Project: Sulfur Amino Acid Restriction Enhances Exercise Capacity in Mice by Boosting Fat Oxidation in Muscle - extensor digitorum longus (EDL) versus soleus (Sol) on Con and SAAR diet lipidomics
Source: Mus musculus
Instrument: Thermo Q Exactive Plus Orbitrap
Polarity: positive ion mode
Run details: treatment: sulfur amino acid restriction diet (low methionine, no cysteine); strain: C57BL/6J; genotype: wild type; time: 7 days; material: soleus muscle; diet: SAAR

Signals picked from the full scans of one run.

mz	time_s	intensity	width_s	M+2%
428.336	628	8.7e5	13	-
676.303	628	7.0e5	40	-
715.633	628	4.5e5	10	-
403.341	628	3.8e5	8	-
644.443	628	3.7e5	8	-
994.588	628	3.6e5	8	-
579.320	628	3.4e5	8	-
433.292	628	3.2e5	13	-
283.263	629	2.1e6	10	-
305.244	629	1.8e6	8	-
339.286	629	4.1e5	8	-
300.289	629	4.0e5	8	-
317.304	629	3.9e5	8	-
622.576	629	3.8e5	24	-
331.263	629	3.6e5	18	-
462.430	629	3.2e5	42	-
674.287	630	1.7e6	10	-
261.221	630	4.0e5	11	-
566.462	632	6.3e5	10	-
285.221	633	2.5e6	11	-
485.431	633	1.2e6	10	-
408.308	633	8.3e5	10	-
431.383	633	7.0e5	8	-
473.431	633	4.6e5	7	-
459.415	633	3.3e5	8	-
373.309	635	2.1e6	67	-
383.242	635	2.0e6	8	-
772.613	635	1.4e6	10	-
361.309	635	1.3e6	91	-
709.680	635	1.1e6	11	-
540.498	635	9.4e5	21	-
346.294	635	9.1e5	8	-
396.325	635	8.1e5	15	-
351.250	635	6.5e5	8	-
306.276	635	3.8e5	8	-
365.232	636	1.5e6	8	-
407.279	636	1.5e6	8	-
405.224	636	1.4e6	8	-
820.520	636	1.1e6	10	30
523.472	636	6.0e5	18	-
688.499	636	5.7e5	10	-
259.169	636	4.6e5	15	-
424.237	636	4.3e5	10	-
421.403	636	3.5e5	10	-
693.454	636	3.3e5	8	-
779.469	637	9.6e5	10	-
327.229	637	4.5e5	18	-
862.558	637	4.3e5	29	-
692.298	639	8.1e5	21	-
341.160	639	7.0e5	11	-
828.754	639	5.5e5	10	-
816.754	639	4.3e5	10	-
397.367	639	3.5e5	14	-
560.386	640	1.3e6	10	-
751.631	640	8.5e5	22	-
574.401	640	6.1e5	8	-
546.370	640	5.8e5	10	-
473.281	642	3.0e6	8	-
728.587	642	1.3e6	10	-
477.466	642	9.1e5	11	-
522.436	642	6.4e5	8	-
352.190	642	5.6e5	10	-
313.216	642	5.1e5	11	-
324.325	642	4.2e5	8	-
572.386	642	3.7e5	8	-
395.387	643	3.0e6	10	-
701.204	643	1.2e6	14	72
500.430	643	1.2e6	15	-
412.414	643	4.9e5	11	-
367.335	643	3.3e5	14	-
411.382	644	7.9e5	11	-
723.185	644	3.8e5	13	-
418.331	644	3.5e5	8	-
718.230	644	3.3e5	11	-
462.357	644	3.2e5	24	-
298.310	646	8.3e5	11	-
349.211	646	3.4e5	13	-
982.624	647	6.2e5	13	-
341.304	649	3.0e6	10	-
359.315	649	2.7e6	8	-
510.488	649	8.8e5	32	-
800.494	649	4.3e5	11	69
790.558	650	3.2e6	15	-
561.418	650	1.6e6	8	-
674.287	650	1.5e6	33	-
684.561	650	1.2e6	10	-
346.310	650	8.8e5	11	-
547.402	650	7.2e5	10	-
780.516	650	6.1e5	13	-
493.461	650	6.0e5	31	-
378.344	650	5.4e5	59	-
575.434	650	4.6e5	10	-
398.326	650	3.6e5	8	-
996.604	650	3.5e5	10	-
573.417	651	2.2e6	10	-
363.252	651	1.9e6	24	23
866.589	651	1.1e6	14	-
417.297	651	8.8e5	7	-
255.210	651	8.5e5	18	-
818.590	651	8.4e5	11	-
570.381	651	8.3e5	10	-
519.371	651	7.6e5	8	-
556.366	651	6.6e5	8	-
774.564	651	6.4e5	12	-
395.315	651	5.2e5	8	-
317.283	651	4.2e5	66	-
796.546	651	4.1e5	10	-
563.397	651	4.0e5	7	-
524.467	651	3.8e5	19	-
353.244	651	3.4e5	6	-
888.572	651	3.3e5	8	-
420.308	651	3.2e5	7	-
385.234	653	2.2e6	7	-
812.540	653	1.3e6	11	-
416.336	653	1.2e6	10	-
349.271	653	9.1e5	8	-
834.585	653	8.7e5	12	-
545.454	653	7.2e5	10	-
714.279	653	6.9e5	10	-
532.366	653	6.2e5	8	-
658.292	653	5.7e5	31	-
456.346	653	5.6e5	10	-
407.293	653	5.5e5	8	-
483.380	653	5.5e5	7	-
698.285	653	5.2e5	12	-
483.365	653	4.8e5	7	-
752.635	653	4.7e5	22	-
479.349	653	4.3e5	11	-
449.339	653	4.1e5	7	-
495.344	653	4.1e5	11	-
856.567	653	4.0e5	10	-
413.302	653	3.7e5	11	-
433.292	653	3.5e5	8	-
478.409	653	3.5e5	10	-
411.287	653	3.3e5	11	-
423.323	654	3.1e6	8	-
704.634	654	2.8e6	11	-
397.307	654	1.7e6	10	-
421.292	654	1.5e6	8	-
395.291	654	1.3e6	10	-
413.265	654	1.2e6	8	-
399.323	654	1.1e6	8	-
423.213	654	1.1e6	11	-
483.271	654	9.1e5	12	-
468.228	654	9.0e5	10	-
339.325	654	8.9e5	54	-
360.323	654	8.4e5	10	-
365.265	654	7.9e5	8	-
365.302	654	7.7e5	11	-
696.269	654	6.7e5	8	-
739.574	654	6.3e5	11	-
844.546	654	6.2e5	15	-
311.234	654	6.0e5	10	-
371.294	654	5.5e5	138	-
455.351	654	5.4e5	67	-
447.323	654	4.9e5	10	-
707.604	654	4.7e5	10	-
385.307	654	4.7e5	11	-
490.210	654	4.6e5	6	-
721.584	654	4.6e5	10	-
377.302	654	4.5e5	10	-
293.208	654	4.2e5	10	-
515.443	654	4.1e5	12	-
335.255	654	4.1e5	7	-
437.340	654	3.9e5	40	-
339.268	654	3.8e5	147	-
463.375	654	3.7e5	10	-
739.594	654	3.4e5	12	-
473.396	654	3.2e5	7	-
589.480	654	3.2e5	12	-
445.307	654	3.2e5	8	-
406.310	656	1.4e6	11	-
393.297	656	1.2e6	7	-
353.341	656	1.2e6	36	-
405.333	656	1.0e6	10	-
613.365	656	1.0e6	10	-
475.412	656	8.3e5	10	-
794.155	656	8.2e5	11	-
407.313	656	7.2e5	11	-
363.156	656	6.2e5	11	-
709.205	656	5.2e5	6	-
321.239	656	4.9e5	10	-
531.438	656	4.8e5	11	-
734.097	656	4.5e5	11	-
675.290	656	4.3e5	33	-
371.315	656	4.0e5	8	-
360.292	656	3.6e5	12	-
453.335	656	3.3e5	15	-
266.172	656	3.3e5	10	-
367.264	656	3.3e5	7	-
382.071	656	3.2e5	6	-
471.213	656	3.2e5	11	-
315.231	657	2.2e6	8	-
860.540	657	1.2e6	10	-
969.569	657	1.0e6	7	-
305.247	657	6.7e5	43	-
792.574	657	5.2e5	10	-
522.488	657	4.7e5	13	-
435.307	657	3.8e5	8	-
400.341	657	3.7e5	17	-
407.276	657	3.5e5	10	-
587.349	657	3.3e5	7	-
964.614	658	2.7e6	8	-
457.286	658	1.6e6	10	-
526.482	658	1.3e6	17	-
640.535	658	1.2e6	10	-
273.257	658	8.2e5	10	-
882.584	658	7.0e5	15	-
443.220	658	6.0e5	10	-
457.367	658	4.9e5	64	-
301.211	658	3.5e5	12	-
596.524	658	3.3e5	32	-
491.445	658	3.2e5	38	-
423.419	660	2.0e6	11	-
816.574	660	7.5e5	14	-
440.445	660	7.0e5	11	-
402.321	660	5.9e5	10	-
544.391	660	4.4e5	8	-
980.608	660	3.6e5	24	-
822.563	661	2.6e6	14	12
375.181	661	1.3e6	10	-
781.757	661	3.4e5	29	-
774.707	663	1.8e6	31	15
789.726	663	1.8e6	65	-
820.547	664	1.7e6	22	-
407.387	665	1.8e6	13	-
312.325	665	8.1e5	10	-
616.448	667	1.5e6	11	-
810.491	667	8.2e5	10	25
602.433	667	8.0e5	8	-
329.247	667	6.5e5	11	-
424.414	667	4.4e5	11	-
596.509	668	1.2e6	10	-
772.547	668	8.9e5	13	-
551.325	668	6.6e5	8	-
628.448	668	6.3e5	8	-
814.558	668	5.7e5	11	-
630.464	668	5.7e5	8	-
386.379	668	5.6e5	11	-
528.498	668	5.3e5	17	-
452.445	668	5.2e5	11	-
375.325	670	2.8e6	70	-
377.340	670	2.2e6	54	-
331.299	670	9.5e5	67	-
376.318	670	7.6e5	7	-
425.340	670	7.5e5	83	-
319.299	670	7.2e5	18	-
430.352	670	6.5e5	10	-
421.439	670	6.3e5	11	-
341.283	670	6.0e5	34	-
379.356	670	5.9e5	77	-
552.534	670	5.1e5	34	-
595.940	670	4.7e5	14	-
864.574	670	4.4e5	25	-
477.429	670	4.1e5	14	-
333.314	670	4.0e5	78	-
386.326	670	4.0e5	10	-
433.403	670	3.9e5	25	-
383.315	670	3.3e5	15	-
336.325	671	2.4e6	10	-
505.461	671	9.1e5	15	-
468.383	671	6.7e5	8	-
358.307	671	6.4e5	10	-
329.283	671	4.7e5	76	-
391.356	671	4.2e5	39	-
326.341	671	3.8e5	8	-
580.433	672	5.8e5	10	-
840.537	672	4.0e5	29	43
796.511	672	3.8e5	18	-
537.915	672	3.5e5	14	-
571.354	674	3.0e6	32	7
414.357	674	3.9e5	11	-
592.566	674	3.2e5	34	-
402.336	675	4.9e5	10	-
293.283	675	3.8e5	15	-
658.459	677	6.6e5	34	-
522.524	677	3.6e5	14	-
552.483	678	1.0e6	10	-
426.430	678	3.5e5	14	-
409.403	679	7.8e5	17	-
670.459	679	4.6e5	28	-
644.443	679	3.7e5	22	-
778.500	679	3.4e5	21	-
459.430	681	2.5e6	10	-
536.539	681	1.6e6	10	-
489.427	681	9.8e5	11	-
510.524	681	9.1e5	10	-
467.445	681	7.4e5	10	-
824.542	681	7.3e5	17	-
566.550	681	3.9e5	13	-
484.472	681	3.5e5	10	-
796.753	681	3.4e5	6	-
433.414	682	2.4e6	8	-
459.417	682	1.8e6	10	-
524.539	682	1.3e6	8	-
382.307	682	1.2e6	8	-
461.445	682	1.0e6	8	-
482.492	682	9.6e5	10	-
719.643	682	8.7e5	7	-
580.565	682	7.4e5	15	-
405.383	682	6.7e5	8	-
822.527	682	5.6e5	20	-
524.503	684	2.2e6	15	7
594.581	684	1.6e6	14	9
884.542	684	7.8e5	11	-
608.597	684	6.7e5	15	-
537.487	684	3.7e5	17	-
507.476	685	2.1e6	15	-
298.310	685	2.1e6	10	-
836.542	685	5.7e5	13	-
606.581	686	4.8e5	15	-
372.325	688	4.1e5	11	-
453.466	688	3.6e5	11	-
458.398	688	3.3e5	10	-
492.404	689	1.9e6	10	-
850.594	689	1.6e6	8	-
508.456	689	9.2e5	10	14
449.336	689	4.3e5	10	-
400.341	689	4.2e5	11	-
640.613	689	4.2e5	13	-
261.148	689	3.9e5	10	-
802.594	689	3.4e5	11	-
326.341	689	3.3e5	10	-
408.325	691	2.2e6	10	-
450.357	691	8.1e5	11	-
429.239	691	7.7e5	10	-
444.367	691	6.9e5	15	-
495.430	691	6.8e5	11	-
357.299	691	4.8e5	11	-
336.311	691	4.0e5	10	-
783.573	692	7.3e5	8	-
950.634	693	4.9e5	15	-
393.296	695	1.3e6	8	-
470.420	695	1.1e6	10	-
259.190	695	5.5e5	8	-
416.372	695	4.7e5	8	-
388.342	695	3.3e5	8	-
312.325	696	2.3e6	21	-
378.229	696	8.7e5	10	-
458.419	696	3.8e5	10	-
582.545	698	6.9e5	23	-
374.326	698	6.5e5	9	-
415.356	698	4.4e5	59	-
780.516	698	3.6e5	27	-
802.738	699	1.0e6	51	-
341.304	699	3.9e5	11	-
320.175	700	6.4e5	10	-
360.167	700	5.0e5	10	-
808.547	702	1.2e6	10	15
464.430	702	7.0e5	11	-
788.723	703	3.2e6	65	-
519.513	703	8.0e5	10	-
658.292	703	4.5e5	10	-
814.558	703	3.2e5	9	-
818.589	705	1.4e6	24	12
367.356	705	9.8e5	52	-
343.299	705	9.0e5	74	-
616.613	705	6.2e5	10	-
361.345	705	5.1e5	49	-
368.185	705	3.3e5	9	-
575.304	706	1.2e6	9	31
662.409	706	5.2e5	9	29
400.341	706	4.1e5	16	-
802.595	706	3.5e5	11	-
381.314	708	6.0e5	11	-
386.341	708	5.3e5	13	-
542.477	709	8.6e5	14	-
453.429	709	5.1e5	11	-
273.257	709	4.0e5	11	-
352.357	709	3.8e5	10	-
874.566	710	1.1e6	13	20
385.346	710	6.7e5	10	27
494.565	712	6.4e5	10	-
838.558	713	1.5e6	13	-
477.383	713	8.3e5	11	-
379.320	713	7.6e5	10	-
875.212	713	7.5e5	8	-
383.399	713	5.9e5	10	-
672.401	713	4.6e5	10	-
463.367	713	3.6e5	10	-
489.383	713	3.6e5	11	-
790.558	713	3.4e5	10	-
374.341	715	1.5e6	10	-
437.446	715	6.9e5	10	-
303.304	715	4.7e5	11	-
473.317	716	9.6e5	10	-
560.422	716	5.8e5	7	-
420.404	716	3.5e5	8	-
628.613	716	3.2e5	10	-
614.597	717	1.3e6	13	-
576.417	717	5.3e5	6	-
489.312	719	1.0e6	10	-
469.119	719	3.4e5	10	-
697.657	720	3.1e6	11	13
479.243	720	1.7e6	14	-
531.280	720	1.2e6	10	-
381.372	720	9.0e5	39	-
658.292	720	5.3e5	8	-
750.599	720	5.1e5	17	-
252.021	720	4.7e5	11	-
